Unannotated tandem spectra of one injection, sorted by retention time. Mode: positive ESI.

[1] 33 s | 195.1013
53.915: 0.021
105.964: 0.025
140.971: 0.072
149.096: 0.051
167.069: 0.027
177.054: 0.039
177.090: 0.050
195.099: 1.000

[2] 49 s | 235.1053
111.053: 0.182
119.085: 0.016
131.973: 0.026
137.060: 0.018
147.080: 0.018
147.116: 0.016
151.038: 0.521
151.075: 0.023
161.095: 0.020
175.075: 0.035
175.111: 0.023
175.147: 0.019
177.091: 0.019
177.126: 0.018
179.105: 0.024
183.023: 0.022
189.090: 0.034
189.127: 0.031
193.122: 0.024
199.018: 0.027
203.069: 0.021
207.101: 0.019
207.137: 0.016
217.084: 0.038
217.121: 0.045
217.158: 0.041
227.012: 0.107
235.105: 1.000

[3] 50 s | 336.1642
86.096: 0.007
104.106: 0.267
132.101: 0.100
336.164: 1.000

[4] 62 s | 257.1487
84.080: 0.033
85.064: 0.037
96.080: 0.236
112.075: 0.088
114.091: 0.037
125.878: 0.021
128.070: 0.100
168.088: 0.021
180.101: 0.020
184.096: 0.030
185.133: 0.022
196.133: 0.021
201.089: 0.029
210.112: 0.219
211.111: 0.031
215.142: 0.020
221.127: 0.060
222.112: 0.155
228.122: 0.308
229.084: 0.054
233.988: 0.019
236.971: 0.022
239.069: 0.034
239.104: 0.020
239.138: 0.695
240.121: 0.390
241.967: 0.019
257.151: 1.000

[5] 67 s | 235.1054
109.101: 0.012
111.053: 0.166
131.974: 0.017
147.117: 0.020
151.038: 0.495
159.071: 0.034
159.117: 0.014
161.132: 0.016
175.075: 0.019
175.112: 0.018
179.107: 0.015
189.090: 0.030
189.128: 0.015
193.086: 0.014
193.122: 0.022
203.071: 0.014
207.054: 0.014
217.012: 0.012
217.086: 0.022
217.121: 0.033
217.159: 0.027
235.107: 1.000

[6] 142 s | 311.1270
198.043: 0.089
216.054: 1.000
234.064: 0.463
239.070: 0.057
258.101: 0.029
279.131: 0.032

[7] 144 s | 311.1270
198.043: 0.080
216.054: 1.000
234.064: 0.450
239.070: 0.046
258.101: 0.023
279.131: 0.075

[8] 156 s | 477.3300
209.163: 0.022
249.157: 0.713
250.160: 1.000
251.162: 0.604
305.146: 0.025
307.113: 0.026

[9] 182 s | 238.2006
57.008: 0.036
61.984: 0.029
101.059: 0.038
123.068: 0.029
138.127: 0.051
150.091: 0.049
151.036: 0.067
154.084: 0.031
178.122: 0.031
192.063: 0.045
192.077: 0.050
192.102: 0.068
196.132: 1.000
206.080: 0.036
206.116: 0.035
220.058: 0.029
220.095: 0.135
220.132: 0.147
220.168: 0.045

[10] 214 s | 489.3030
489.303: 1.000

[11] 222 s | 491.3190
103.038: 0.006
491.318: 1.000

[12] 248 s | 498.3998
209.164: 0.032
210.148: 0.047
226.191: 0.039
246.147: 0.026
326.277: 0.021
336.226: 0.069
435.331: 0.395
453.341: 1.000
478.296: 0.021
479.245: 0.021
480.244: 0.061

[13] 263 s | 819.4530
819.452: 1.000

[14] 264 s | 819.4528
819.452: 1.000
819.584: 0.035
819.644: 0.036

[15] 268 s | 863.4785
863.478: 1.000

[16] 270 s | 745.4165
745.416: 1.000

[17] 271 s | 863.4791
863.479: 1.000
863.620: 0.039
863.686: 0.035

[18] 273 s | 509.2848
473.308: 0.842
474.311: 0.475
509.285: 1.000

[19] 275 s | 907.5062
193.064: 0.006
307.130: 0.006
907.504: 1.000

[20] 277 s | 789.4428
789.442: 1.000
789.566: 0.038
789.624: 0.034

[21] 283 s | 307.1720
185.136: 1.000
186.139: 0.074
307.172: 0.708

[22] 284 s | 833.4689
833.469: 1.000
833.604: 0.031
833.666: 0.030

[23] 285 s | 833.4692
833.468: 1.000
833.601: 0.039
833.665: 0.035

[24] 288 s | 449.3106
56.032: 0.046
65.983: 0.046
70.097: 0.048
100.112: 0.081
103.995: 0.047
180.138: 0.178
199.063: 0.051
206.114: 0.051
225.203: 0.047
229.131: 0.055
231.218: 0.055
253.153: 0.205
266.173: 0.053
307.202: 0.120
431.302: 0.125
449.315: 1.000

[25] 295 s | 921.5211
921.520: 1.000
921.680: 0.031
921.749: 0.035

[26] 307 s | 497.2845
461.308: 0.026
462.311: 0.010
497.285: 1.000

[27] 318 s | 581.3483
580.334: 0.012
581.348: 1.000

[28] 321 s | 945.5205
417.208: 0.032
435.218: 0.081
475.250: 0.263
476.257: 0.050
491.244: 0.023
493.260: 0.573
494.264: 0.116
533.293: 0.147
534.296: 0.024
551.301: 0.350
552.304: 0.078
609.340: 0.030
945.519: 1.000

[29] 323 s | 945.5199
417.208: 0.099
435.219: 0.116
475.249: 0.382
476.252: 0.049
493.260: 0.796
494.264: 0.149
533.291: 0.206
534.292: 0.048
551.301: 0.701
552.305: 0.139
609.345: 0.067
945.519: 1.000

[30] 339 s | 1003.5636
51.079: 0.011
60.008: 0.011
61.899: 0.010
73.048: 0.014
129.837: 0.013
131.141: 0.012
169.963: 0.012
196.015: 0.012
277.820: 0.014
293.182: 0.011
314.952: 0.014
406.240: 0.011
450.856: 0.012
475.250: 0.110
476.250: 0.026
493.260: 0.328
494.264: 0.096
533.291: 0.241
534.294: 0.071
551.301: 0.375
552.306: 0.113
591.333: 0.070
592.333: 0.032
609.348: 0.076
610.341: 0.034
733.450: 0.013
1003.560: 1.000

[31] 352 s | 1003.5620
417.210: 0.050
435.218: 0.052
475.250: 0.311
476.257: 0.064
493.261: 0.471
494.263: 0.123
533.290: 0.294
534.294: 0.075
550.289: 0.043
551.301: 1.000
552.305: 0.258
591.328: 0.081
592.334: 0.033
609.343: 0.454
610.346: 0.132
667.380: 0.051
780.980: 0.028
1003.561: 0.872

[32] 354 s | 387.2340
387.234: 1.000

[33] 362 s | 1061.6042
63.014: 0.013
63.918: 0.013
217.006: 0.012
243.990: 0.015
278.981: 0.013
281.883: 0.012
311.180: 0.013
360.925: 0.014
435.214: 0.015
475.249: 0.061
493.260: 0.211
494.265: 0.074
533.292: 0.220
534.293: 0.068
551.301: 0.446
552.306: 0.126
553.298: 0.027
568.202: 0.012
574.338: 0.013
591.333: 0.176
592.328: 0.044
609.342: 0.218
610.344: 0.078
611.332: 0.012
667.375: 0.030
921.956: 0.013
926.665: 0.013
1061.603: 1.000

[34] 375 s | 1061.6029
252.032: 0.025
375.198: 0.025
417.210: 0.025
475.249: 0.206
476.250: 0.076
493.259: 0.368
494.265: 0.090
533.290: 0.370
534.292: 0.117
549.283: 0.063
551.301: 0.957
552.304: 0.316
591.332: 0.221
592.333: 0.056
607.315: 0.048
608.327: 0.044
609.343: 0.788
610.345: 0.283
649.368: 0.062
667.384: 0.240
668.381: 0.099
732.675: 0.033
1061.600: 1.000

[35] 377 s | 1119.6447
493.257: 0.156
533.294: 0.153
534.289: 0.073
551.301: 0.493
552.303: 0.133
591.332: 0.197
592.330: 0.095
609.342: 0.367
610.344: 0.146
649.357: 0.077
650.365: 0.050
667.381: 0.123
681.245: 0.044
1119.644: 1.000

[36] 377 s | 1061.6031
119.025: 0.023
157.883: 0.024
158.066: 0.023
278.720: 0.023
347.831: 0.024
382.927: 0.021
417.207: 0.035
435.212: 0.048
475.249: 0.258
476.247: 0.055
487.508: 0.021
493.259: 0.339
494.261: 0.079
533.291: 0.428
534.294: 0.111
550.283: 0.043
551.301: 1.000
552.303: 0.227
591.331: 0.194
592.330: 0.044
608.325: 0.025
609.343: 0.914
610.347: 0.267
667.384: 0.315
668.389: 0.104
710.499: 0.023
725.410: 0.039
1061.602: 0.919

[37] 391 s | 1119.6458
164.015: 0.029
170.146: 0.031
182.836: 0.029
207.164: 0.032
315.757: 0.029
321.779: 0.030
391.652: 0.034
402.023: 0.028
475.244: 0.082
493.257: 0.184
494.258: 0.066
533.292: 0.239
534.289: 0.089
551.301: 0.649
552.303: 0.241
556.294: 0.032
591.330: 0.243
592.330: 0.110
609.341: 0.462
610.346: 0.256
649.368: 0.111
650.365: 0.062
667.385: 0.215
668.392: 0.120
670.861: 0.029
927.681: 0.031
992.841: 0.032
1119.646: 1.000

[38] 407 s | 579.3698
184.074: 0.007
371.239: 0.013
579.370: 1.000

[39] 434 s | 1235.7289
146.941: 0.128
196.017: 0.145
347.001: 0.160
484.430: 0.181
551.303: 0.643
551.595: 0.127
552.303: 0.399
575.838: 0.148
591.332: 0.373
592.328: 0.278
609.346: 0.735
610.342: 0.480
649.371: 0.269
650.374: 0.137
667.387: 0.591
668.388: 0.556
707.414: 0.154
725.423: 0.227
726.424: 0.274
769.572: 0.141
781.726: 0.153
865.055: 0.181
897.903: 0.138
924.582: 0.139
934.409: 0.127
1109.428: 0.240
1149.856: 0.139
1235.725: 1.000

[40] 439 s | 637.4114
429.280: 0.009
637.411: 1.000

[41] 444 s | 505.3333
504.321: 0.299
505.331: 1.000

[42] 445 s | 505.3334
504.321: 0.463
505.331: 1.000

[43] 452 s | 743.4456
387.264: 0.036
405.272: 0.082
613.380: 0.038
689.407: 0.037
707.422: 0.125
711.407: 0.037
725.436: 0.346
726.430: 0.035
743.446: 1.000

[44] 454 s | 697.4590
258.760: 0.005
697.458: 1.000

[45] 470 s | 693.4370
693.436: 1.000
693.585: 0.027

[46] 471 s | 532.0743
89.059: 0.006
139.111: 0.010
165.090: 0.005
183.138: 0.012
338.341: 0.007
497.304: 0.005
532.074: 1.000

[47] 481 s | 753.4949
753.494: 1.000

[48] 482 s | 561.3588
206.493: 0.036
561.359: 1.000

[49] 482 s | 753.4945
753.494: 1.000

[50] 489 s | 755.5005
51.994: 0.007
88.945: 0.007
175.993: 0.007
371.238: 0.015
395.837: 0.007
413.224: 0.007
431.709: 0.007
487.319: 0.013
537.185: 0.008
543.142: 0.007
755.501: 1.000

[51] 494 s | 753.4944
752.481: 0.200
753.493: 1.000

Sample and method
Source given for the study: environmental samples
Instrument: LTQ Orbitrap Elite
Sample: material: sea spray aerosol on filter
Project: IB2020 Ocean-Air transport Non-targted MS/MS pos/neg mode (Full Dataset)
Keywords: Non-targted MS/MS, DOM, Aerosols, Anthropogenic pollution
